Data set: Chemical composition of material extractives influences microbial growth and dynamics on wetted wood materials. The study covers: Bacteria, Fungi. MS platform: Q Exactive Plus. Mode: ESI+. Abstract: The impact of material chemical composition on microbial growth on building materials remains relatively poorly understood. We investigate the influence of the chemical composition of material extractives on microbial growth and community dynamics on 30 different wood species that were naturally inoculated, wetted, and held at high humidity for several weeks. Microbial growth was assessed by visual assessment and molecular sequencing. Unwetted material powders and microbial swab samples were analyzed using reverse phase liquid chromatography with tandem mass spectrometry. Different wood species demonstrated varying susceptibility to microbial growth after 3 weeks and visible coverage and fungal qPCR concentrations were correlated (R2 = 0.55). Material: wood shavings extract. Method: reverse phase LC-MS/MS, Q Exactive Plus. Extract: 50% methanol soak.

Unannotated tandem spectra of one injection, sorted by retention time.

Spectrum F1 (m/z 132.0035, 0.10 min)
data = [(72.9370,1000),(73.0647,48),(75.0260,87),(78.9988,125),(79.9966,72),(87.0438,41),(88.0041,178),(89.0017,80),(90.9476,91),(113.9635,696),(114.9648,34),(115.9638,298),(117.9593,159),(127.9791,28)]

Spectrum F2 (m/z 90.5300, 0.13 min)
data = [(56.9650,1000),(61.0074,42),(65.0386,41),(70.0125,120),(72.0443,30),(72.0807,151),(72.9370,175),(79.0175,25)]

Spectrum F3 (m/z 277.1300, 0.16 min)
data = [(111.0076,43),(113.9635,42),(115.0389,281),(129.0182,227),(133.0493,67),(139.0025,40),(157.0494,1000),(179.8802,55),(189.0199,79),(195.9122,89),(197.8910,60),(213.9227,138),(235.8700,179),(253.8808,53)]

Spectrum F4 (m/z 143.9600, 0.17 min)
data = [(55.0543,37),(61.0075,161),(62.9290,49),(70.0125,231),(79.0177,111),(84.9596,1000),(97.1009,46),(102.0128,54),(103.9554,370),(104.0086,171),(121.9662,115),(122.0190,190)]

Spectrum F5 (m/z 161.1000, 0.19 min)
data = [(56.9425,116),(72.9370,276),(75.0258,88),(84.9596,562),(92.0525,58),(97.9687,205),(98.9614,37),(113.9635,1000),(114.9560,77),(114.9655,179),(118.0316,126),(125.9863,52),(133.0646,211),(141.9584,91)]

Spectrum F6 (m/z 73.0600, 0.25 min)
data = [(50.0275,619),(50.7517,783),(55.0544,1000),(59.1302,766),(64.2502,718)]

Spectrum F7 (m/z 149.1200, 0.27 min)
data = [(59.0493,563),(72.9370,242),(73.0647,1000),(89.9398,312),(90.9029,144),(104.0085,157),(105.0332,95),(112.9556,102),(113.9635,515),(121.0282,339),(122.0192,144),(130.9663,496),(131.9295,366),(132.0034,442)]

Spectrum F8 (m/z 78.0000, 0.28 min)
data = [(50.5442,50),(56.9649,61),(61.0106,404),(61.9912,61),(62.0186,82),(63.9978,1000),(73.5338,72)]

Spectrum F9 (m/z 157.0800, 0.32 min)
data = [(54.9472,71),(69.0698,51),(70.9417,211),(72.9370,130),(74.9376,92),(78.9969,71),(95.9733,237),(106.9920,89),(111.9682,1000),(113.9635,219),(114.9658,88),(115.9640,420),(139.9632,125),(157.0834,336)]

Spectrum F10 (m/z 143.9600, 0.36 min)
data = [(55.0543,41),(61.0075,90),(62.9293,65),(70.0126,124),(79.0178,47),(84.9596,1000),(85.9452,41),(97.1009,48),(102.0129,40),(103.9555,521),(104.0085,160),(121.9661,183),(122.0191,114),(131.9621,34)]

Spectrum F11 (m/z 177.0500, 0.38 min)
data = [(70.9578,104),(72.9371,113),(89.9398,70),(96.9609,136),(97.9687,168),(113.9636,415),(117.9346,155),(128.9506,608),(130.9662,80),(130.9788,73),(135.9452,100),(141.9585,313),(149.0232,1000),(158.9611,71)]

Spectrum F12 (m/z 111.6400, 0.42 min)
data = [(56.9650,562),(61.0075,524),(68.8880,146),(70.0126,751),(70.9417,636),(78.9988,680),(79.0177,295),(79.9965,396),(88.0039,1000),(89.0017,586),(98.9613,156),(100.9568,111),(109.0176,120),(110.1292,152)]

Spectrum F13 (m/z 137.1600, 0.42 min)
data = [(56.9424,634),(72.9371,1000),(73.0648,67),(74.0681,98),(74.9528,625),(81.0698,34),(86.9525,27),(88.9318,33),(90.9476,764),(100.9319,170),(104.9632,58),(113.9637,54),(118.9425,556),(132.9581,29)]

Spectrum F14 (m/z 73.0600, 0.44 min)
data = [(61.6646,1000)]

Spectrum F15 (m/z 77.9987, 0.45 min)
data = [(51.8887,49),(56.9649,303),(61.0108,364),(62.3851,50),(63.9978,1000),(64.4240,48),(71.2913,60),(72.1534,58)]

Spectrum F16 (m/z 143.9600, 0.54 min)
data = [(55.0543,36),(61.0073,59),(62.9293,49),(67.9348,29),(70.0126,49),(84.9375,44),(84.9596,1000),(85.9454,62),(97.1010,39),(102.0131,37),(103.9555,406),(104.0087,103),(121.9661,118),(122.0190,107)]

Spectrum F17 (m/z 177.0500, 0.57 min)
data = [(70.9578,128),(72.9371,110),(89.9398,76),(96.9609,147),(97.9686,123),(107.9503,76),(113.9636,412),(117.9347,161),(128.9506,675),(130.9662,94),(135.9453,112),(141.9585,282),(149.0232,1000),(158.9612,95)]

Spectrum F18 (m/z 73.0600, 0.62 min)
data = [(53.3828,309),(55.0544,1000),(58.1318,373)]

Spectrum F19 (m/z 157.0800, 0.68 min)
data = [(54.9470,62),(56.9651,76),(70.9418,213),(72.9371,158),(74.9375,163),(78.9968,83),(95.9734,175),(106.9919,79),(111.9682,1000),(113.9636,180),(114.9659,75),(115.9640,803),(139.9632,132),(157.0835,397)]

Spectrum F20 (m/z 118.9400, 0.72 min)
data = [(55.9345,37),(56.9424,547),(56.9649,40),(58.0652,35),(72.9370,631),(74.9527,200),(88.0041,105),(90.9475,262),(91.0541,1000),(100.9565,43),(102.0128,44),(113.9636,155),(115.9637,193),(118.9426,199)]

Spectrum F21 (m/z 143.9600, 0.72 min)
data = [(62.9290,30),(83.0854,25),(84.9374,25),(84.9596,1000),(85.9453,52),(97.1011,39),(98.9610,28),(102.0126,25),(103.9555,346),(104.0085,80),(121.9661,97),(122.0191,72),(126.9718,27),(140.9512,27)]

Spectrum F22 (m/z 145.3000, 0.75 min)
data = [(62.9292,141),(67.9348,62),(81.0700,36),(85.9452,132),(100.0755,195),(103.9554,1000),(104.0084,313),(104.9588,25),(113.9635,38),(121.9661,362),(122.0190,390),(126.9718,101),(131.9617,39),(140.9510,67)]

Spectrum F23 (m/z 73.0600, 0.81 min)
data = [(55.0543,1000)]

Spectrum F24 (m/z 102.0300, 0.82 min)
data = [(56.9650,1000),(60.9578,48),(61.0074,363),(70.0125,418),(70.9803,40),(74.0962,26),(77.0202,21),(79.0177,143),(84.9596,325)]

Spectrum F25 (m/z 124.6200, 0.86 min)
data = [(56.9650,424),(60.9578,323),(61.0074,264),(63.0038,530),(70.0126,426),(72.0089,716),(73.0120,172),(79.0176,181),(81.0141,404),(82.0175,290),(84.9596,1000),(88.9318,174),(88.9524,928),(96.0331,263)]

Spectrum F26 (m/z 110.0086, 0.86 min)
data = [(56.9650,759),(61.0074,1000),(68.9934,57),(70.0125,991),(70.9804,33),(72.9370,114),(77.0203,48),(77.9986,121),(79.0177,254),(86.0255,32),(87.0039,68),(90.9476,33)]

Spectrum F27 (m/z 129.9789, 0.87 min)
data = [(56.9650,94),(70.0124,38),(70.9417,186),(71.9518,240),(72.9370,90),(77.0203,44),(77.9986,119),(84.0111,46),(84.9596,241),(87.0040,98),(88.9524,310),(111.9681,171),(112.0059,45),(113.9635,1000)]

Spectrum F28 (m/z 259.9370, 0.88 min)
data = [(84.9596,195),(84.9960,49),(129.0222,198),(147.0327,156),(173.0484,1000),(190.9152,65),(191.0588,650),(199.9411,96),(200.9372,152),(217.9510,74),(218.9104,94),(218.9489,103),(219.0537,863),(219.8976,83)]

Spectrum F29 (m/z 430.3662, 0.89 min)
data = [(84.9594,80),(158.9269,27),(174.9004,35),(186.9227,95),(202.8955,84),(214.9173,1000),(218.9099,165),(230.8896,201),(232.9271,170),(246.8613,35),(248.8990,45),(302.8191,27),(316.2012,24),(344.8738,24)]

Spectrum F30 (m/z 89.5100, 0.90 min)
data = [(56.9650,1000),(60.9578,46),(61.0074,110),(70.0125,120),(70.9804,28),(79.0177,44)]

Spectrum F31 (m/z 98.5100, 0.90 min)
data = [(56.9650,1000),(61.0074,344),(70.0125,405),(70.9803,24),(72.9370,39),(79.0177,138)]

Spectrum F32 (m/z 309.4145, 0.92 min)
data = [(62.9262,26),(84.9595,182),(158.9276,38),(174.9002,53),(186.9223,233),(202.8942,53),(214.9172,1000),(230.8886,50),(231.8925,156),(232.8894,50),(232.9284,180),(244.9644,68),(248.8993,42)]

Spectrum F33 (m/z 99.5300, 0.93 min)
data = [(56.9650,1000),(61.0074,431),(70.0125,424),(70.9804,25),(79.0177,128)]

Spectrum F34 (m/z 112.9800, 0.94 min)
data = [(56.9650,205),(60.9579,259),(61.0075,144),(63.0039,183),(70.0126,146),(71.0104,26),(71.9517,142),(72.0089,307),(72.9370,1000),(79.0175,68),(81.0142,137),(84.9595,203),(91.0227,23),(104.9076,72)]

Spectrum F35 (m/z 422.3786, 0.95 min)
data = [(84.9596,35),(158.9275,22),(174.9001,43),(186.9217,61),(202.8958,36),(214.9172,1000),(230.8898,117),(232.9274,189),(247.0279,44),(344.8752,34)]

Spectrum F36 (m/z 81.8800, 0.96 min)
data = [(53.0188,200),(56.9650,1000),(58.9979,102),(60.9578,102),(62.0240,651),(71.0290,702)]

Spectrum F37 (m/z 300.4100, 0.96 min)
data = [(84.9595,107),(162.9206,30),(190.9151,159),(196.8910,129),(197.8925,32),(214.9009,31),(214.9178,81),(217.9144,47),(218.9101,1000),(236.9207,197),(240.8805,61)]

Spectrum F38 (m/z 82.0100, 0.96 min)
data = [(53.0187,72),(56.9649,696),(58.9978,93),(60.9578,65),(62.0239,560),(71.0290,538),(82.0136,1000)]

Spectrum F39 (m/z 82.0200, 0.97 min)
data = [(53.0188,120),(56.9650,1000),(58.9981,113),(62.0240,926),(71.0291,927)]

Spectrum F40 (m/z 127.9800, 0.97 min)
data = [(56.9650,322),(68.9821,846),(82.0135,1000),(82.0175,256),(84.9596,400),(85.9629,211),(86.9557,282),(86.9638,189),(86.9926,215),(91.0228,201),(96.0330,262),(100.9909,191),(105.0384,174),(110.0085,940)]

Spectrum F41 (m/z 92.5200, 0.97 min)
data = [(56.9650,1000),(58.9610,46),(60.9578,447),(62.0239,33),(63.0038,40),(64.9548,33),(70.9804,32),(71.0289,36),(72.0089,43),(82.0136,49),(84.0111,23),(84.9595,194)]

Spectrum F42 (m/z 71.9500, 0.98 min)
data = [(50.5159,163),(51.4958,31),(51.5148,42),(55.7332,25),(56.9648,151),(58.9980,245),(59.5212,70),(60.5200,40),(60.9576,168),(60.9955,104),(62.0237,150),(63.0225,59),(71.9518,1000)]

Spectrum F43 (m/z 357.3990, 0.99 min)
data = [(84.9596,140),(158.9279,70),(161.0959,587),(162.0991,64),(176.1193,173),(177.0914,201),(186.9229,185),(214.9176,1000),(214.9377,42),(230.8900,205),(232.9282,154),(248.9006,52),(249.1846,411),(250.1890,72)]

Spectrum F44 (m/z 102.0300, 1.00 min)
data = [(56.9650,1000),(60.9578,54),(61.0074,340),(70.0126,362),(70.9804,26),(79.0178,123),(84.9596,514)]

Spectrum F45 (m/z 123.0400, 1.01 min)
data = [(56.9650,368),(61.0074,1000),(70.0125,816),(77.0203,47),(79.0178,224),(82.0137,24),(86.0256,28),(104.9077,24)]

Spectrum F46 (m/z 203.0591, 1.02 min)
data = [(56.9649,88),(84.9595,1000),(98.9752,144),(100.9909,74),(101.9497,59),(115.0065,112),(125.9862,164),(133.0173,61),(143.9965,53),(144.9922,64),(145.0169,266),(161.0119,348),(163.0278,76),(175.0813,48)]

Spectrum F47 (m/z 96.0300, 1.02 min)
data = [(56.9650,1000),(60.9578,22),(61.0074,442),(63.0227,22),(70.0125,493),(70.9803,50),(72.0277,29),(77.0202,27),(79.0177,172),(84.0111,31),(86.0255,22)]

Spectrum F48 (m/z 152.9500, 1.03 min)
data = [(56.9650,147),(70.9417,129),(70.9797,143),(71.9518,1000),(83.0142,136),(84.0112,312),(84.9596,406),(88.9524,306),(88.9900,98),(92.9495,247),(111.0094,289),(111.9682,296),(112.0061,716),(130.0165,193)]

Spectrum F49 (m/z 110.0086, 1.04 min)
data = [(56.9649,791),(61.0074,917),(70.0125,1000),(70.9804,27),(72.9370,20),(77.0202,40),(79.0177,333),(86.0255,23)]

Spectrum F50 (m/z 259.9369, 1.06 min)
data = [(84.9596,592),(129.0222,167),(147.0330,164),(162.9204,95),(173.0482,1000),(190.9158,282),(190.9439,88),(191.0587,708),(199.9418,258),(200.9374,564),(217.9519,230),(218.9115,324),(218.9485,525),(219.0535,766)]

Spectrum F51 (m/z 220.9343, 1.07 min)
data = [(84.9596,186),(90.9765,1000),(130.0078,193),(161.0121,29),(175.0639,61),(203.0590,92),(214.9175,59)]

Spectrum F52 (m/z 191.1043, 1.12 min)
data = [(59.0493,42),(84.9596,1000),(85.9630,25),(105.9630,123),(110.0086,110),(125.9863,160),(128.0193,25),(132.9026,167),(149.9525,34)]

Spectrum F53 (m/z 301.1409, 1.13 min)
data = [(84.9595,150),(137.0591,47),(153.0549,39),(162.9196,65),(186.9228,196),(190.9153,229),(214.9172,1000),(218.9101,735),(219.8965,81),(232.9278,173),(236.9210,71),(237.9070,71),(237.9299,40),(301.1406,217)]

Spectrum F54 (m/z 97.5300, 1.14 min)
data = [(56.9650,1000),(61.0074,118),(70.0125,135),(70.9803,39),(72.9370,53),(79.0176,45)]

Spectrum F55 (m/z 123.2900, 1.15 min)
data = [(56.9650,445),(61.0074,880),(70.0125,1000),(70.9803,21),(77.0203,51),(79.0177,324),(86.0255,37),(88.0230,23),(95.0489,20)]

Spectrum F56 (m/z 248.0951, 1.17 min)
data = [(72.0805,50),(84.9595,281),(118.0772,67),(133.0315,808),(161.0959,572),(174.0758,123),(174.8997,474),(188.9179,136),(191.0374,56),(198.0462,54),(202.8952,150),(207.0523,70),(216.0571,127),(248.0944,1000)]

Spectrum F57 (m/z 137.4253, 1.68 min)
data = [(56.9423,474),(72.9371,683),(81.0697,776),(85.0159,479),(90.9474,1000),(91.0535,407),(93.0695,441),(100.9524,513),(101.9439,586),(110.0599,812),(118.9426,523),(131.0300,602),(133.9792,614),(133.9923,601)]

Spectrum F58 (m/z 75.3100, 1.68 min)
data = [(57.1878,163),(57.6106,264),(58.0370,1000),(58.4677,146),(58.9049,129),(67.4808,96),(68.5710,115),(69.1261,107),(70.8288,98),(70.8322,102),(71.4114,133),(72.0017,129),(72.5986,123),(73.2033,346)]

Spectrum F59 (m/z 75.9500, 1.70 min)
data = [(56.9649,56),(57.0336,133),(57.0529,71),(58.0370,1000),(59.0377,65),(68.4609,48)]

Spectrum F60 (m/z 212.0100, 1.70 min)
data = [(89.0595,946),(112.0109,67),(123.0438,118),(129.0180,132),(130.0213,180),(131.0229,55),(133.0857,515),(140.0058,109),(151.0962,85),(156.9968,64),(158.0164,54),(177.1124,94),(195.0769,114),(195.1224,1000)]

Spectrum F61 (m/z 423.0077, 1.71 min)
data = [(84.9596,139),(98.9752,424),(124.9907,1000),(143.0012,292),(168.9809,190),(186.9904,563),(199.0179,85),(205.0016,390),(230.8880,79),(230.9803,179),(248.9911,142),(315.0344,81),(369.3801,87)]

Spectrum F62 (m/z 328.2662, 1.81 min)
data = [(75.0259,414),(81.0696,49),(85.0280,58),(98.9841,1000),(113.9634,287),(116.8631,48),(132.9581,72),(150.9821,52),(158.9728,78),(181.9902,284),(189.0582,90),(197.9843,90),(215.9711,52),(311.0809,64)]

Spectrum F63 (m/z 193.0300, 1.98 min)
data = [(109.8808,207),(111.0074,633),(112.1514,205),(129.0178,1000),(139.0024,808)]

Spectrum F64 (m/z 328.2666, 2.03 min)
data = [(61.9560,49),(75.0262,454),(98.9840,1000),(104.0352,60),(123.0442,324),(126.9034,66),(129.0174,69),(130.0411,61)]

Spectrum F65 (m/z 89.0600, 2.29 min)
data = [(56.9650,590),(61.0284,1000),(61.9633,279),(64.9058,315),(70.0650,376),(72.0443,744),(72.0806,459)]

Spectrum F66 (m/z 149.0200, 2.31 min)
data = [(59.0493,182),(73.0647,313),(89.9396,40),(105.0330,26),(121.0285,158),(122.0190,23),(130.9660,98),(131.9293,93),(132.0030,72),(135.8354,28),(138.9561,28),(138.9668,26),(143.8590,101),(149.0230,1000)]

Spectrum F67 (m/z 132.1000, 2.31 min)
data = [(72.9371,1000),(73.0646,100),(75.0260,113),(78.9986,105),(79.9965,61),(87.0440,36),(88.0042,107),(89.0019,39),(90.9479,55),(91.0538,22),(105.0696,34),(113.9636,717),(115.9638,204),(117.9591,112)]

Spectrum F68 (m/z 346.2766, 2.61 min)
data = [(75.0260,1000),(93.0366,42),(103.0533,26),(117.0728,146),(123.0438,37),(141.8988,29),(153.0178,673),(154.0214,55),(286.2194,471),(304.2307,255),(304.9973,38)]

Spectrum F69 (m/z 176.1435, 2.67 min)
data = [(55.9346,48),(70.9579,61),(89.9397,35),(96.9608,73),(106.9919,48),(107.9502,30),(117.9346,103),(120.0804,48),(128.9507,357),(130.9663,35),(135.9453,74),(149.0232,1000),(158.0027,32),(158.9611,34)]

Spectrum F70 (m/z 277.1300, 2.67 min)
data = [(105.0179,24),(111.0074,48),(115.0389,278),(123.0436,75),(129.0182,205),(133.0495,53),(139.0026,25),(157.0493,1000),(158.0534,49),(213.9221,22)]

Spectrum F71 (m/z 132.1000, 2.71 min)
data = [(68.8799,46),(72.9370,1000),(75.0260,64),(78.9987,122),(79.9966,52),(88.0041,209),(89.0017,78),(103.0069,51),(104.0320,55),(106.1221,58),(113.9634,637),(115.1531,91),(115.9638,396),(117.9595,119)]

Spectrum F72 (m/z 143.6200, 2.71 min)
data = [(55.0544,41),(69.0698,32),(79.0542,25),(79.8766,23),(81.0698,40),(81.9969,43),(83.0861,33),(84.9596,1000),(86.0599,40),(86.1112,28),(88.0848,42),(97.0647,49),(97.1011,44)]

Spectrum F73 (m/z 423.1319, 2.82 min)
data = [(123.0430,63),(161.0596,491),(178.0620,1000),(193.0855,544),(199.7681,61),(202.9635,81),(259.8270,64),(293.3303,81)]

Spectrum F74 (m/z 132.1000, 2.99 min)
data = [(71.0489,52),(72.9370,1000),(73.0645,75),(75.0258,75),(78.9988,29),(87.0438,61),(88.0040,115),(89.0017,25),(90.9476,58),(105.0695,24),(113.9635,656),(115.9637,165),(117.9591,98)]

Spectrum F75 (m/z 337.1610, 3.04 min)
data = [(53.0599,53),(109.8760,70),(126.9417,76),(133.1624,86),(143.1006,96),(153.1173,95),(171.8215,118),(198.1900,99),(234.1228,1000),(259.9595,119),(308.8534,150)]

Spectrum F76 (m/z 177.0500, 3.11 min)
data = [(113.9634,45),(117.9346,42),(122.9906,38),(127.0600,44),(128.9505,240),(129.8922,48),(135.8385,52),(135.9454,55),(138.9612,79),(143.8548,48),(143.8666,71),(149.0230,1000),(150.0262,43),(162.2010,52)]

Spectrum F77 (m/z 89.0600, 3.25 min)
data = [(56.9649,600),(61.0284,1000),(70.0649,303),(72.0444,377),(79.8683,266),(84.9495,333)]

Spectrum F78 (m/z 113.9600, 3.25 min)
data = [(69.0695,1000),(72.9368,868),(79.0539,983),(86.9934,309),(91.0691,337),(91.9204,333),(96.0806,750),(97.0646,639),(100.1346,656),(101.1166,443),(102.1066,748),(103.1187,845)]

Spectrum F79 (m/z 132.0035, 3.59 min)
data = [(70.0032,45),(72.9371,1000),(73.0646,107),(75.0259,95),(78.9988,94),(79.9968,54),(87.0440,42),(88.0042,95),(89.0020,73),(90.9478,45),(113.9637,720),(115.1558,52),(115.9640,150),(117.9594,68)]

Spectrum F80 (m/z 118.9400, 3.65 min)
data = [(56.9425,41),(58.0652,44),(70.0126,32),(72.9369,97),(75.0260,38),(78.9989,32),(88.0041,31),(91.0541,1000),(92.0575,33),(100.1121,29),(102.0133,34),(113.9630,28),(115.9639,104),(118.9425,33)]

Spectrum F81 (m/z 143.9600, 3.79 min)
data = [(55.0545,47),(67.9006,31),(68.9968,35),(73.9843,36),(75.8743,41),(81.9962,43),(84.9596,1000),(97.1009,37),(103.9553,174),(104.0085,63),(121.9661,42),(122.0194,38),(126.9713,39),(140.9510,37)]

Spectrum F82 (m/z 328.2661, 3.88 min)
data = [(75.0258,285),(98.9840,1000),(103.8826,47),(167.0702,104),(267.9990,64)]

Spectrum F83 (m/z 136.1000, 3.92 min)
data = [(56.9423,63),(67.8985,39),(72.9369,157),(73.0647,1000),(74.0678,66),(74.9526,67),(89.0595,240),(89.8806,42),(90.9475,57),(91.0538,34),(92.0524,34),(118.0319,51),(118.9424,52),(132.9900,58)]

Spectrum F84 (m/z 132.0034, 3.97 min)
data = [(71.0491,38),(72.9371,1000),(73.0648,114),(75.0261,121),(78.9987,86),(87.0438,28),(88.0041,97),(89.0017,76),(90.9477,114),(105.0698,31),(113.0959,35),(113.9636,714),(115.9638,198),(117.9594,93)]

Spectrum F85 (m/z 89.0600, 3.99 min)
data = [(56.9648,818),(61.0284,1000),(70.0648,724),(72.0442,981),(72.0804,494),(89.0597,372)]

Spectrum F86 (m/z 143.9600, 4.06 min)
data = [(75.8749,39),(79.8768,65),(81.9973,60),(84.9595,1000),(88.8927,43),(97.1010,51),(101.0233,39),(103.9555,141),(104.0084,62),(122.0189,40)]

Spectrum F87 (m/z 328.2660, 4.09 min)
data = [(75.0260,175),(95.8894,43),(98.9841,1000)]

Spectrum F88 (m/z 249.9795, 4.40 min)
data = [(118.0778,118),(120.0566,47),(122.0202,40),(149.8152,47),(150.0680,72),(157.1939,57),(159.1290,76),(160.1253,43),(161.0960,1000),(162.0997,109),(163.0974,57)]

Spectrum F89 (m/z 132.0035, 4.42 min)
data = [(71.0490,28),(72.9370,1000),(73.0646,115),(75.0260,191),(78.9988,164),(79.9967,48),(87.0440,39),(88.0040,148),(89.0016,114),(90.9475,39),(105.0699,28),(113.9635,642),(115.9639,247),(117.9594,144)]

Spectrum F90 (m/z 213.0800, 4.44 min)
data = [(73.0283,171),(109.0282,89),(126.0311,30),(137.0229,28),(141.0544,548),(142.0582,28),(153.0540,29),(154.9668,62),(167.0336,1000),(167.0702,36),(168.0370,62),(177.9480,25),(195.0650,632),(196.0690,25)]

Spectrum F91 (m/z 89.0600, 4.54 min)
data = [(56.9649,367),(61.0285,1000),(70.0650,692),(72.0443,573),(77.0456,260),(89.0598,294)]
